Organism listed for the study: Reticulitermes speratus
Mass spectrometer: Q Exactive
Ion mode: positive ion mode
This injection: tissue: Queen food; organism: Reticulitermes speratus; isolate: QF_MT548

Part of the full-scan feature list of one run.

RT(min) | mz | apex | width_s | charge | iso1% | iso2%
28.87 | 326.3418 | 3.5e4 | 9 | - | - | -
28.87 | 420.8039 | 2.9e4 | 57 | - | - | -
28.87 | 388.2540 | 2.4e4 | 12 | - | - | -
28.92 | 304.1916 | 8.0e4 | 19 | - | - | -
28.92 | 239.2004 | 2.4e4 | 35 | - | - | -
28.97 | 330.9155 | 4.7e4 | 7 | - | - | -
28.97 | 239.1641 | 2.8e4 | 48 | - | - | -
29.01 | 304.2816 | 3.0e4 | 12 | - | - | -
29.01 | 276.1808 | 2.8e4 | 26 | - | - | -
29.04 | 494.8105 | 3.2e4 | 9 | - | - | -
29.04 | 414.8059 | 2.3e4 | 12 | - | - | -
29.07 | 239.1277 | 3.2e4 | 70 | - | - | -
29.07 | 269.1748 | 2.5e4 | 17 | - | - | -
29.07 | 290.2313 | 2.4e4 | 44 | - | - | -
29.12 | 410.8483 | 3.7e4 | 54 | - | - | -
29.12 | 652.4115 | 2.9e4 | 31 | - | - | -
29.15 | 458.4204 | 1.0e5 | 10 | 1 | 31 | -
29.15 | 315.2528 | 9.9e4 | 10 | - | - | -
29.15 | 338.8418 | 6.9e4 | 322 | - | - | -
29.15 | 452.5190 | 6.7e4 | 9 | - | - | -
29.15 | 304.2769 | 5.0e4 | 16 | - | - | -
29.15 | 245.1747 | 4.1e4 | 29 | - | - | -
29.15 | 699.5437 | 4.0e4 | 6 | - | - | -
29.15 | 472.8179 | 3.4e4 | 95 | - | - | -
29.15 | 490.3175 | 3.2e4 | 14 | - | - | -
29.15 | 244.1907 | 2.6e4 | 5 | - | - | -
29.15 | 276.8712 | 2.4e4 | 67 | - | - | -
29.15 | 698.2563 | 2.3e4 | 15 | - | - | -
29.18 | 511.3277 | 6.7e4 | 36 | 2 | 55 | -
29.18 | 304.2248 | 6.3e4 | 27 | - | - | -
29.18 | 254.8812 | 5.6e4 | 192 | - | - | -
29.21 | 462.2598 | 4.4e4 | 14 | - | - | -
29.21 | 550.2180 | 4.2e4 | 40 | - | - | -
29.21 | 356.2792 | 3.0e4 | 45 | - | - | -
29.24 | 359.0284 | 4.7e4 | 10 | - | - | -
29.24 | 401.0752 | 4.7e4 | 10 | - | - | -
29.24 | 483.0761 | 4.1e4 | 8 | - | - | -
29.24 | 281.0492 | 2.8e4 | 12 | - | - | -
29.24 | 238.9074 | 2.5e4 | 53 | - | - | -
29.24 | 291.2317 | 2.3e4 | 18 | - | - | -
29.27 | 449.1144 | 1.2e5 | 10 | - | - | -
29.27 | 364.9863 | 9.9e4 | 8 | - | - | -
29.27 | 445.7897 | 9.7e4 | 12 | - | - | -
29.27 | 359.9932 | 8.7e4 | 10 | - | - | -
29.27 | 223.9883 | 4.6e4 | 12 | - | - | -
29.27 | 462.2393 | 4.5e4 | 10 | - | - | -
29.27 | 468.3042 | 4.5e4 | 17 | - | - | -
29.27 | 401.2619 | 4.4e4 | 28 | - | - | -
29.27 | 281.0997 | 4.2e4 | 14 | - | - | -
29.27 | 387.9517 | 3.7e4 | 28 | - | - | -
29.27 | 226.0119 | 3.2e4 | 17 | - | - | -
29.27 | 465.8022 | 3.1e4 | 17 | - | - | -
29.27 | 415.0650 | 2.8e4 | 10 | - | - | -
29.31 | 555.1267 | 4.6e4 | 10 | - | - | -
29.31 | 414.1732 | 3.9e4 | 34 | - | - | -
29.37 | 390.8556 | 2.5e4 | 28 | - | - | -
29.37 | 482.4054 | 2.4e4 | 50 | - | - | -
29.40 | 383.3996 | 8.9e4 | 12 | 1 | 36 | -
29.40 | 304.2016 | 4.3e4 | 21 | - | - | -
29.40 | 404.3288 | 3.6e4 | 10 | - | - | -
29.40 | 697.5259 | 3.2e4 | 8 | - | - | -
29.40 | 305.2688 | 3.0e4 | 57 | - | - | -
29.43 | 713.5001 | 2.4e4 | 10 | - | - | -
29.47 | 678.5075 | 2.7e4 | 14 | - | - | -
29.51 | 304.8944 | 8.3e4 | 403 | 3 | 46 | -
29.51 | 449.3600 | 2.6e4 | 21 | - | - | -
29.54 | 252.8812 | 1.1e5 | 14 | - | - | -
29.54 | 355.8766 | 8.6e4 | 11 | - | - | -
29.54 | 243.0427 | 8.5e4 | 9 | - | - | -
29.54 | 398.8112 | 6.7e4 | 9 | - | - | -
29.54 | 236.9076 | 6.1e4 | 12 | - | - | -
29.54 | 466.7996 | 4.5e4 | 9 | - | - | -
29.54 | 382.8377 | 3.9e4 | 9 | - | - | -
29.54 | 437.7951 | 3.5e4 | 17 | - | - | -
29.54 | 421.8204 | 3.4e4 | 36 | - | - | -
29.54 | 472.8178 | 3.4e4 | 11 | - | - | -
29.54 | 450.8258 | 3.1e4 | 6 | - | - | -
29.54 | 400.8114 | 3.0e4 | 14 | - | - | -
29.54 | 453.7694 | 3.0e4 | 15 | - | - | -
29.54 | 315.9962 | 2.9e4 | 18 | - | - | -
29.54 | 224.0117 | 2.7e4 | 14 | - | - | -
29.54 | 358.9957 | 2.4e4 | 17 | - | - | -
29.54 | 339.9033 | 2.3e4 | 20 | - | - | -
29.58 | 850.2523 | 7.9e4 | 8 | 1 | 69 | 64
29.58 | 287.2083 | 3.6e4 | 12 | - | - | -
29.61 | 324.8637 | 2.6e4 | 45 | - | - | -
29.64 | 285.1541 | 2.7e4 | 45 | - | - | -
29.67 | 304.2176 | 1.1e5 | 17 | - | - | -
29.75 | 304.2868 | 2.7e4 | 11 | - | - | -
29.75 | 687.5440 | 2.4e4 | 20 | - | - | -
29.77 | 304.2182 | 1.2e5 | 28 | - | - | -
29.77 | 425.3627 | 2.4e4 | 40 | - | - | -
29.82 | 304.3057 | 8.0e4 | 52 | 1 | 19 | -
29.85 | 354.8159 | 2.6e4 | 120 | - | - | -
29.85 | 446.2911 | 2.4e4 | 25 | - | - | -
29.88 | 352.8159 | 8.1e4 | 8 | - | - | -
29.88 | 404.8300 | 8.0e4 | 36 | - | - | -
29.88 | 420.8036 | 5.3e4 | 11 | - | - | -
29.88 | 466.7994 | 4.4e4 | 6 | - | - | -
29.88 | 488.7914 | 3.7e4 | 15 | - | - | -
29.88 | 326.8140 | 2.4e4 | 18 | - | - | -
29.94 | 659.2717 | 2.4e4 | 104 | - | - | -
29.98 | 276.8711 | 3.0e4 | 48 | - | - | -
30.00 | 494.8107 | 1.1e5 | 9 | - | - | -
30.00 | 617.5019 | 9.0e4 | 9 | 1 | 36 | -
30.00 | 393.0655 | 7.5e4 | 11 | - | - | -
30.00 | 359.9470 | 6.5e4 | 17 | - | - | -
30.00 | 392.9940 | 6.2e4 | 7 | - | - | -
30.00 | 373.9629 | 5.7e4 | 9 | - | - | -
30.00 | 428.8181 | 2.8e4 | 7 | - | - | -
30.03 | 522.5613 | 2.3e4 | 8 | - | - | -
30.03 | 366.3729 | 2.3e4 | 16 | - | - | -
30.03 | 287.2720 | 2.3e4 | 8 | - | - | -
30.06 | 304.1892 | 8.6e4 | 24 | - | - | -
30.11 | 322.8680 | 5.9e4 | 444 | - | - | -
30.13 | 304.2012 | 2.7e4 | 16 | - | - | -
30.13 | 652.4117 | 2.6e4 | 81 | - | - | -
30.13 | 789.9428 | 2.3e4 | 16 | - | - | -
30.16 | 907.2605 | 2.5e4 | 173 | - | - | -
30.21 | 286.3105 | 2.3e4 | 12 | - | - | -
30.25 | 449.7891 | 1.4e5 | 6 | - | - | -
30.25 | 587.9165 | 1.3e5 | 12 | - | - | -
30.25 | 512.8233 | 1.3e5 | 6 | - | - | -
30.25 | 533.7521 | 1.2e5 | 6 | - | - | -
30.25 | 552.8755 | 1.2e5 | 6 | - | - | -
30.25 | 453.7844 | 9.2e4 | 6 | - | - | -
30.25 | 595.8087 | 8.8e4 | 6 | - | - | -
30.25 | 535.8247 | 7.3e4 | 6 | - | - | -
30.25 | 613.9169 | 6.4e4 | 6 | - | - | -
30.25 | 730.5386 | 6.4e4 | 13 | 1 | 53 | -
30.25 | 521.7729 | 6.2e4 | 6 | - | - | -
30.25 | 494.8103 | 6.2e4 | 10 | - | - | -
30.25 | 551.7991 | 6.0e4 | 12 | - | - | -
30.25 | 304.2249 | 5.2e4 | 13 | - | - | -
30.25 | 535.7521 | 5.2e4 | 12 | - | - | -
30.25 | 617.7139 | 5.1e4 | 6 | - | - | -
30.25 | 575.8413 | 3.6e4 | 12 | - | - | -
30.25 | 585.7668 | 2.6e4 | 12 | - | - | -
30.28 | 465.8668 | 1.3e5 | 12 | - | - | -
30.28 | 453.8095 | 1.3e5 | 6 | - | - | -
30.28 | 410.7874 | 1.3e5 | 12 | - | - | -
30.28 | 467.8027 | 1.2e5 | 18 | - | - | -
30.28 | 378.9780 | 1.2e5 | 10 | - | - | -
30.28 | 494.7497 | 1.2e5 | 12 | - | - | -
30.28 | 532.8982 | 1.1e5 | 6 | - | - | -
30.28 | 489.8675 | 1.0e5 | 12 | - | - | -
30.28 | 509.8132 | 1.0e5 | 12 | - | - | -
30.28 | 478.7754 | 9.2e4 | 12 | - | - | -
30.28 | 548.8804 | 9.1e4 | 6 | - | - | -
30.28 | 517.7786 | 6.8e4 | 12 | - | - | -
30.28 | 496.7459 | 6.1e4 | 12 | - | - | -
30.28 | 362.9909 | 5.8e4 | 12 | - | - | -
30.28 | 562.7368 | 5.1e4 | 12 | - | - | -
30.28 | 359.9935 | 3.9e4 | 11 | - | - | -
30.28 | 330.9154 | 3.6e4 | 19 | - | - | -
30.28 | 546.7629 | 3.3e4 | 12 | - | - | -
30.28 | 295.1523 | 2.7e4 | 41 | - | - | -
30.28 | 364.9863 | 2.6e4 | 15 | - | - | -
30.38 | 431.2901 | 3.6e4 | 8 | - | - | -
30.38 | 516.4265 | 2.6e4 | 14 | - | - | -
30.41 | 251.0468 | 5.7e4 | 36 | - | - | -
30.41 | 305.2688 | 2.9e4 | 51 | - | - | -
30.45 | 304.1857 | 5.0e4 | 25 | - | - | -
30.48 | 354.3727 | 4.1e4 | 11 | - | - | -
30.51 | 569.3636 | 6.7e4 | 11 | - | - | -
30.51 | 251.1851 | 2.9e4 | 54 | - | - | -
30.53 | 340.8383 | 2.7e4 | 101 | - | - | -
30.53 | 852.5607 | 2.5e4 | 20 | - | - | -
30.53 | 304.3195 | 2.3e4 | 26 | - | - | -
30.56 | 304.1991 | 6.1e4 | 19 | - | - | -
30.56 | 304.2928 | 3.8e4 | 30 | - | - | -
30.56 | 684.4575 | 2.9e4 | 9 | - | - | -
30.56 | 700.4318 | 2.3e4 | 7 | - | - | -
30.59 | 305.2324 | 3.5e4 | 48 | - | - | -
30.62 | 304.2164 | 1.2e5 | 46 | - | - | -
30.62 | 752.5207 | 4.1e4 | 9 | - | - | -
30.62 | 768.4941 | 3.5e4 | 15 | - | - | -
30.62 | 704.5239 | 3.2e4 | 13 | - | - | -
30.66 | 304.3096 | 6.5e4 | 18 | - | - | -
30.71 | 238.9074 | 2.3e4 | 15 | - | - | -
30.73 | 494.8106 | 1.0e5 | 6 | - | - | -
30.73 | 392.9939 | 5.8e4 | 7 | - | - | -
30.73 | 304.1787 | 4.7e4 | 28 | - | - | -
30.73 | 359.9933 | 3.7e4 | 4 | - | - | -
30.73 | 287.2004 | 2.4e4 | 88 | - | - | -
30.75 | 304.2185 | 1.0e5 | 34 | - | - | -
30.75 | 718.5387 | 3.6e4 | 18 | 1 | 49 | -
30.78 | 304.2992 | 5.5e4 | 21 | - | - | -
30.78 | 304.2817 | 3.0e4 | 17 | - | - | -
30.78 | 354.8160 | 2.6e4 | 111 | - | - | -
30.87 | 688.4922 | 7.0e4 | 12 | 1 | 42 | -
30.93 | 689.5596 | 2.7e4 | 18 | - | - | -
30.99 | 251.1277 | 3.7e4 | 91 | - | - | -
30.99 | 239.1641 | 2.5e4 | 91 | - | - | -
30.99 | 304.2037 | 2.4e4 | 21 | - | - | -
31.06 | 902.5761 | 8.4e4 | 11 | 1 | 45 | -
31.11 | 640.5881 | 7.1e4 | 10 | 1 | 33 | -
31.11 | 386.3991 | 4.4e4 | 8 | - | - | -
31.11 | 533.3410 | 2.4e4 | 48 | - | - | -
31.14 | 550.5922 | 4.7e4 | 9 | - | - | -
